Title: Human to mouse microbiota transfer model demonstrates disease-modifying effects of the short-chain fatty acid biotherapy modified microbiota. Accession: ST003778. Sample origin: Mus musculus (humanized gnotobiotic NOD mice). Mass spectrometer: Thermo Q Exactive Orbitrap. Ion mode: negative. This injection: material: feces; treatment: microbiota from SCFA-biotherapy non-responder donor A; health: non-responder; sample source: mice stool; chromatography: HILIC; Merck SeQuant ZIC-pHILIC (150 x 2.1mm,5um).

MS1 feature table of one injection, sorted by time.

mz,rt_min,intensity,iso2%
185.106,9.36,3.7e5,-
159.077,9.36,3.6e5,-
465.151,9.36,2.7e5,-
254.115,9.36,2.6e5,-
407.156,9.38,2.9e5,-
407.113,9.38,2.8e5,-
166.018,9.39,1.5e6,-
150.056,9.39,9.9e5,-
214.036,9.39,5.8e5,-
387.141,9.39,5.7e5,-
271.130,9.39,4.5e5,-
181.098,9.39,3.3e5,-
400.125,9.39,2.8e5,-
308.086,9.41,1.5e6,-
160.061,9.41,1.4e6,-
216.051,9.41,1.3e6,-
200.064,9.41,8.8e5,-
116.072,9.41,7.4e5,-
225.040,9.41,7.1e5,-
173.065,9.41,6.7e5,-
345.098,9.41,3.4e5,-
293.113,9.41,2.9e5,-
273.062,9.42,1.6e6,-
276.073,9.42,1.4e6,-
223.109,9.42,1.3e6,-
121.058,9.42,9.1e5,-
273.081,9.42,2.7e5,-
332.077,9.44,1.8e6,-
121.029,9.44,1.1e6,-
240.028,9.44,5.8e5,-
331.120,9.44,4.0e5,-
402.139,9.44,3.9e5,-
201.023,9.44,3.2e5,-
123.056,9.44,3.1e5,-
123.045,9.45,9.2e5,-
227.023,9.45,4.2e5,-
197.118,9.45,2.4e5,-
213.088,9.47,9.9e5,-
399.082,9.47,7.0e5,-
358.113,9.47,6.8e5,-
277.038,9.47,3.7e5,-
324.140,9.47,2.8e5,-
233.103,9.47,2.7e5,-
204.051,9.49,1.4e6,-
144.067,9.49,8.4e5,-
214.119,9.49,4.9e5,-
249.098,9.49,4.6e5,-
355.103,9.49,3.4e5,-
234.088,9.49,3.2e5,-
215.066,9.49,3.1e5,-
799.171,9.49,2.5e5,-
164.035,9.49,2.5e5,-
126.020,9.50,1.5e6,-
359.098,9.50,7.7e5,-
270.110,9.50,7.0e5,-
350.108,9.50,5.6e5,-
153.038,9.50,5.1e5,-
160.033,9.50,5.0e5,-
373.113,9.50,3.4e5,-
381.131,9.50,3.3e5,-
607.129,9.50,3.2e5,-
453.101,9.50,2.8e5,-
323.137,9.52,1.5e6,-
208.028,9.52,1.4e6,-
196.028,9.52,7.2e5,-
401.134,9.52,6.8e5,-
372.129,9.52,4.3e5,-
403.172,9.53,2.6e6,-
144.103,9.53,7.0e5,-
262.111,9.53,2.8e5,-
268.119,9.53,2.4e5,-
353.135,9.53,2.4e5,-
246.098,9.55,1.7e6,-
282.110,9.55,1.0e6,-
221.045,9.55,9.1e5,-
306.099,9.55,4.7e5,-
381.166,9.55,4.1e5,-
246.061,9.55,4.0e5,-
262.039,9.55,3.5e5,-
383.156,9.55,3.5e5,-
335.124,9.55,2.9e5,-
292.082,9.55,2.6e5,-
164.058,9.56,2.2e6,-
133.051,9.56,2.0e6,-
183.066,9.56,2.0e6,-
276.050,9.58,8.7e5,-
201.051,9.58,5.6e5,-
241.083,9.58,5.4e5,-
356.147,9.58,4.9e5,-
279.135,9.58,3.8e5,-
367.151,9.58,3.3e5,-
392.098,9.58,2.6e5,-
177.569,9.58,2.4e5,-
307.130,9.59,1.5e6,-
329.103,9.59,7.8e5,-
389.108,9.59,4.9e5,-
278.068,9.59,4.8e5,-
198.023,9.59,4.2e5,-
291.072,9.59,3.3e5,-
162.023,9.59,3.2e5,-
260.077,9.59,2.7e5,-
251.114,9.59,2.7e5,-
203.104,9.61,7.5e5,-
187.025,9.61,6.0e5,-
229.098,9.61,4.3e5,-
434.168,9.61,3.4e5,-
230.075,9.61,3.2e5,-
274.141,9.61,2.6e5,-
178.044,9.61,2.5e5,-
175.025,9.62,1.9e6,-
368.098,9.62,4.6e5,-
233.012,9.62,4.3e5,-
273.088,9.62,4.3e5,-
308.162,9.62,2.9e5,-
293.113,9.62,2.8e5,-
209.054,9.64,1.9e6,-
236.056,9.64,1.2e6,-
147.057,9.64,6.2e5,-
206.013,9.64,5.1e5,-
205.091,9.64,3.1e5,-
300.072,9.64,2.9e5,-
320.079,9.64,2.4e5,-
302.088,9.65,9.6e5,-
342.167,9.65,6.2e5,-
164.048,9.65,3.1e5,-
479.287,9.65,2.8e5,-
180.981,9.65,2.6e5,-
191.002,9.67,1.9e6,-
356.099,9.67,3.2e5,-
110.958,9.67,3.1e5,-
187.059,9.67,2.8e5,-
231.124,9.68,1.2e6,-
142.087,9.68,8.6e5,-
537.124,9.68,3.6e5,-
223.028,9.68,2.7e5,-
198.088,9.70,8.2e5,-
449.131,9.70,6.0e5,-
236.068,9.70,4.2e5,-
116.035,9.70,2.5e5,-
228.051,9.70,2.4e5,-
89.024,9.71,2.0e6,-
245.093,9.71,1.9e6,-
211.028,9.71,1.2e6,-
206.989,9.71,1.0e6,-
262.130,9.71,4.8e5,-
193.072,9.71,3.9e5,-
342.131,9.71,3.4e5,-
380.099,9.71,2.5e5,-
176.986,9.73,4.6e5,-
317.103,9.73,4.5e5,-
220.064,9.73,4.1e5,-
343.151,9.73,4.0e5,-
256.119,9.73,3.9e5,-
157.014,9.73,2.4e5,-
254.103,9.74,9.7e5,-
291.109,9.74,5.5e5,-
207.017,9.74,4.3e5,-
176.056,9.76,1.0e6,-
170.046,9.76,7.0e5,-
375.120,9.76,4.6e5,-
209.046,9.76,3.5e5,-
191.020,9.76,3.4e5,-
327.120,9.76,3.1e5,-
278.097,9.76,2.5e5,-
339.156,9.76,2.4e5,-
190.072,9.77,7.1e5,-
197.118,9.77,2.7e5,-
160.040,9.77,2.6e5,-
302.125,9.77,2.4e5,-
290.067,9.77,2.4e5,-
216.060,9.79,8.0e5,-
360.129,9.79,4.0e5,-
324.023,9.79,2.8e5,-
258.052,9.80,1.5e6,-
143.035,9.80,1.4e6,-
253.083,9.80,9.9e5,-
220.082,9.80,9.6e5,-
397.126,9.80,4.6e5,-
216.034,9.80,3.6e5,-
367.151,9.80,2.9e5,-
220.037,9.80,2.5e5,-
278.125,9.82,1.1e6,-
451.066,9.82,1.1e6,-
237.061,9.82,3.4e5,-
236.086,9.82,3.2e5,-
431.097,9.83,4.0e5,-
243.062,9.85,2.5e6,-
334.115,9.85,8.4e5,-
336.108,9.85,8.4e5,-
265.045,9.85,7.2e5,-
194.046,9.85,3.1e5,-
249.007,9.85,2.7e5,-
303.157,9.86,1.2e6,-
193.018,9.86,9.1e5,-
282.029,9.86,5.8e5,-
265.082,9.86,5.3e5,-
327.044,9.86,3.5e5,-
147.045,9.86,3.5e5,-
400.125,9.86,3.1e5,-
373.113,9.86,3.1e5,-
